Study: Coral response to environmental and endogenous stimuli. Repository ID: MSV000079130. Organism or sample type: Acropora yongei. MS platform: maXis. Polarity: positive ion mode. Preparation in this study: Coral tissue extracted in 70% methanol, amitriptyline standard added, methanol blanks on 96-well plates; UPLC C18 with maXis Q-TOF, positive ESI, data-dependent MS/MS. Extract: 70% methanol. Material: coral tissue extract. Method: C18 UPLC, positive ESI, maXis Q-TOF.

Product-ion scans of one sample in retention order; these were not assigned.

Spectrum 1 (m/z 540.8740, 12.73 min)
# tall, over 25%
200.953
# medium, 5 to 25%
90.976, 121.061, 129.988, 135.006, 158.964, 159.968, 175.958, 179.074, 184.978, 197.973, 198.995, 202.962, 202.996, 221.972, 226.949, 265.961, 266.973, 270.990, 294.937, 295.088, 310.977, 311.269, 330.887, 336.932, 407.008, 451.242, 455.263

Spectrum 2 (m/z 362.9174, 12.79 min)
# tall, over 25%
158.965, 226.950
# medium, 5 to 25%
90.977, 135.079, 149.123, 150.032, 150.122, 179.166, 180.140, 212.045, 227.947, 227.974, 230.060, 231.055, 232.056, 233.059, 240.059, 242.055, 277.083, 300.130, 361.243
# short, up to 5%
91.025, 233.819

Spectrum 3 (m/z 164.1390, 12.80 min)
# tall, over 25%
120.081, 134.098, 135.103, 148.112, 164.143
# medium, 5 to 25%
106.067, 107.072, 108.084, 117.056, 119.072, 121.089, 122.091, 131.073, 133.072, 133.088, 134.936, 136.057, 136.109, 146.092, 147.102, 149.117, 150.124

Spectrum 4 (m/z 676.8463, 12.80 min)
# tall, over 25%
158.963, 200.951, 226.953, 265.959, 336.926, 362.928, 404.916, 430.914, 472.898, 583.883
# medium, 5 to 25%
218.104, 227.956, 242.930, 243.938, 270.985, 294.936, 304.184, 309.199, 333.949, 337.101, 338.934, 401.937, 403.289, 417.098, 469.940, 473.898, 638.866, 672.816

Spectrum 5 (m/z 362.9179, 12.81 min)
# tall, over 25%
90.976, 158.965, 226.952
# medium, 5 to 25%
123.085, 159.006, 179.142, 191.106, 213.052, 230.055, 232.055, 240.056, 242.055, 247.106, 265.172, 286.218, 295.141, 307.176, 308.234, 344.231
# short, up to 5%
159.066, 262.058, 339.066

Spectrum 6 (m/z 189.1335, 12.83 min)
# tall, over 25%
134.097, 149.120
# medium, 5 to 25%
106.906, 121.078, 132.962, 135.098, 145.091, 148.110, 150.125, 159.089, 160.113, 172.109, 173.108, 174.120
# short, up to 5%
106.066

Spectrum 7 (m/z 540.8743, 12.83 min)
# tall, over 25%
129.991, 158.963, 200.952, 226.954
# medium, 5 to 25%
92.984, 123.040, 130.989, 135.003, 139.019, 149.090, 159.971, 175.032, 178.097, 181.092, 228.961, 228.993, 230.940, 242.930, 268.934, 270.976, 285.114, 298.928, 310.920, 317.120, 338.931, 365.173, 482.318, 504.844

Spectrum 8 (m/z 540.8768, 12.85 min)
# tall, over 25%
129.987, 200.952, 226.950
# medium, 5 to 25%
130.995, 132.985, 133.026, 135.002, 137.057, 158.964, 159.971, 197.999, 198.994, 199.978, 222.971, 243.943, 257.030, 265.957, 271.156, 277.955, 284.977, 335.156, 362.921, 403.278, 414.278, 506.293, 516.338, 519.254, 538.480

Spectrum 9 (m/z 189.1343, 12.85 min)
# tall, over 25%
134.097, 148.115, 149.121, 174.125
# medium, 5 to 25%
107.091, 117.054, 133.077, 135.102, 136.104, 150.126, 151.062, 159.091, 160.114, 160.805, 173.107, 174.101, 187.122

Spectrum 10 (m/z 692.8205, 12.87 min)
# tall, over 25%
226.950
# medium, 5 to 25%
158.962, 200.956, 201.956, 216.920, 218.915, 242.938, 265.957, 270.972, 278.012, 294.940, 296.939, 310.945, 333.203, 333.944, 336.932, 352.894, 354.888, 362.923, 413.266, 421.205, 430.916, 472.907, 488.879, 502.896, 530.855, 592.849, 657.358

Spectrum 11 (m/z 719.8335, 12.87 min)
# tall, over 25%
226.950, 242.926, 379.915
# medium, 5 to 25%
129.989, 176.954, 200.958, 226.989, 243.952, 245.950, 265.967, 266.968, 285.088, 286.912, 289.144, 294.935, 311.929, 336.921, 337.003, 361.225, 362.921, 378.905, 381.347, 404.906, 430.923, 451.219, 469.929, 498.889, 598.839

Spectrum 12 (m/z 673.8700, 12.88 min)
# tall, over 25%
158.963, 200.953, 226.951, 265.963, 336.931
# medium, 5 to 25%
129.987, 159.966, 201.967, 223.947, 229.247, 232.898, 242.919, 266.965, 294.940, 315.941, 330.969, 337.927, 362.921, 384.888, 401.941, 404.918, 430.922, 437.195, 437.888, 449.964, 509.029, 537.211, 624.814

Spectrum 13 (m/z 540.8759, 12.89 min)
# tall, over 25%
129.991, 200.951, 226.950
# medium, 5 to 25%
90.978, 125.020, 130.989, 135.003, 158.962, 197.976, 202.963, 221.985, 227.247, 238.947, 242.937, 245.114, 265.968, 266.964, 282.278, 310.305, 333.195, 336.925, 347.183, 380.942, 424.871, 461.245, 495.305, 521.300, 537.611

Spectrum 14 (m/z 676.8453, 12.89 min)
# tall, over 25%
226.955, 265.957, 336.927, 362.927, 401.958, 404.915, 472.900
# medium, 5 to 25%
96.951, 129.984, 158.968, 200.959, 266.973, 268.933, 270.977, 296.955, 309.132, 310.914, 319.135, 378.900, 430.916, 432.954, 446.882, 469.924, 474.950, 507.152, 540.886, 583.883, 634.866

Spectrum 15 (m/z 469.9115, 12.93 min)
# tall, over 25%
129.986, 200.954
# medium, 5 to 25%
123.039, 130.993, 158.962, 197.978, 219.853, 226.950, 228.948, 232.949, 237.117, 265.970, 268.987, 335.947, 340.952, 350.964, 431.221, 449.158, 449.250, 465.354, 468.247
# short, up to 5%
285.211

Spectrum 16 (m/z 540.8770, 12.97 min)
# tall, over 25%
158.965, 200.952, 226.947
# medium, 5 to 25%
129.984, 130.943, 131.990, 132.966, 197.976, 200.834, 201.215, 201.970, 227.963, 242.920, 265.959, 268.948, 283.818, 284.294, 310.919, 311.916, 336.916, 339.179, 382.392, 537.481, 539.278
# short, up to 5%
289.692

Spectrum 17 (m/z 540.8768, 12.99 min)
# tall, over 25%
135.002, 200.950, 226.955
# medium, 5 to 25%
129.988, 130.988, 158.966, 159.963, 162.944, 172.064, 174.954, 197.976, 201.949, 202.048, 227.873, 242.946, 243.941, 249.146, 259.053, 260.898, 265.966, 336.917, 336.953, 339.042, 357.179, 378.920, 447.012, 481.272, 538.599

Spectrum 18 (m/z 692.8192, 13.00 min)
# tall, over 25%
158.967, 200.948, 216.921, 218.921, 226.950
# medium, 5 to 25%
129.986, 151.025, 198.979, 245.076, 265.965, 270.978, 271.974, 279.116, 284.858, 294.930, 336.928, 352.893, 354.896, 391.123, 404.920, 420.917, 421.881, 459.971, 488.872, 502.956, 504.841, 524.863, 566.874

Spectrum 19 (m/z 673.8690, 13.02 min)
# tall, over 25%
158.960, 200.951, 226.951, 336.927, 362.925
# medium, 5 to 25%
90.976, 98.923, 197.975, 202.986, 227.949, 228.956, 233.922, 242.924, 243.956, 244.927, 265.964, 270.978, 294.931, 310.928, 367.900, 379.919, 401.939, 422.888, 430.910, 465.194, 469.919, 498.904, 665.134

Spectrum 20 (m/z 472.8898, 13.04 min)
# tall, over 25%
91.985, 106.950, 107.969, 130.003, 132.999, 135.005, 151.972, 158.963, 200.953, 206.996, 226.948, 226.978, 243.933, 259.096, 289.162, 401.235, 471.316, 471.352
# medium, 5 to 25%
200.057, 203.061, 223.948, 267.124, 289.189, 343.933, 381.232, 388.878, 413.275, 432.219

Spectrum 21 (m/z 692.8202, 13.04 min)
# tall, over 25%
216.923, 226.953, 336.932, 352.894, 362.940
# medium, 5 to 25%
141.165, 158.963, 200.953, 217.077, 217.916, 218.921, 243.942, 249.924, 265.965, 268.941, 325.016, 337.128, 353.929, 354.895, 379.109, 420.879, 434.891, 469.909, 472.901, 480.001, 485.261, 638.863, 690.698

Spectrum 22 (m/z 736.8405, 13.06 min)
# tall, over 25%
158.963, 226.952, 294.939, 362.923, 430.915, 498.908, 566.889, 702.867
# medium, 5 to 25%
200.954, 227.963, 243.933, 265.962, 336.916, 362.991, 363.924, 431.930, 432.919, 463.882, 532.867, 540.877, 567.877, 576.434, 634.880, 635.909, 660.855, 702.949, 703.868, 705.987

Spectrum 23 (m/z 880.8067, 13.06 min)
# tall, over 25%
226.952, 362.921, 430.918, 469.927, 472.907, 498.907, 537.919, 540.893, 608.880, 676.864, 744.852
# medium, 5 to 25%
217.104, 218.917, 242.927, 265.949, 294.944, 309.106, 336.920, 363.930, 384.067, 404.923, 446.877, 566.922, 582.868, 611.182, 634.896, 673.896, 745.361

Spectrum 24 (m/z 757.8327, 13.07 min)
# tall, over 25%
200.949, 226.953, 362.924, 430.914, 566.888, 702.872
# medium, 5 to 25%
158.965, 227.955, 228.952, 294.963, 313.139, 352.905, 393.306, 404.924, 420.885, 431.004, 472.913, 488.876, 489.877, 498.906, 540.902, 556.867, 557.865, 608.881, 608.893, 624.867, 634.874, 725.479

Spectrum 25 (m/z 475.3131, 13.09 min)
# tall, over 25%
135.005, 200.951, 213.127, 226.955, 242.948, 243.960
# medium, 5 to 25%
107.969, 158.958, 200.076, 205.044, 221.079, 225.104, 227.956, 310.941, 317.978, 324.333, 334.861, 415.360, 419.206, 439.026, 467.361, 469.670, 469.886, 470.244, 472.305, 473.290, 473.329, 473.358

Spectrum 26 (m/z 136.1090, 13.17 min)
# tall, over 25%
106.066, 120.081, 121.089, 136.113
# medium, 5 to 25%
91.054, 93.068, 96.076, 104.063, 107.069, 118.067, 119.074, 122.091, 124.079, 132.085, 134.094

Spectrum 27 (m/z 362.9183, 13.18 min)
# tall, over 25%
90.978, 158.964, 226.952
# medium, 5 to 25%
122.977, 159.968, 160.965, 205.076, 212.065, 227.953, 230.064, 244.056
# short, up to 5%
134.096, 159.114, 191.167, 227.914, 232.218, 240.064, 240.139, 242.052, 262.209, 361.179

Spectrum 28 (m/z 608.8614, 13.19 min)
# tall, over 25%
200.953, 226.952
# medium, 5 to 25%
158.964, 201.958, 268.934, 294.949, 310.926, 336.929, 362.930, 378.911, 594.818
# short, up to 5%
108.953, 174.939, 175.963, 202.949, 241.972, 242.925, 270.972, 314.940, 381.931, 404.918, 406.903, 418.852, 419.247, 430.909, 431.929, 446.906, 514.916

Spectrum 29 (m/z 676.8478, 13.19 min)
# tall, over 25%
226.951, 336.927, 362.923, 404.917, 430.911, 472.905
# medium, 5 to 25%
158.966, 200.916, 200.953, 223.132, 242.925, 268.938, 270.972, 294.943, 338.936, 372.254, 378.897, 401.940, 405.936, 406.924, 431.920, 446.890, 492.896, 498.897, 514.871, 540.885, 648.856, 651.859

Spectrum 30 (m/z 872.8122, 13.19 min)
# tall, over 25%
226.952, 430.914
# medium, 5 to 25%
158.961, 227.950, 242.924, 294.946, 362.924, 363.930, 402.183, 414.262, 431.918, 446.908, 484.857, 498.909, 499.909, 514.901, 534.880, 566.893, 567.880, 600.856, 608.914, 634.880, 676.160, 702.868, 738.820, 770.851, 771.843, 803.544
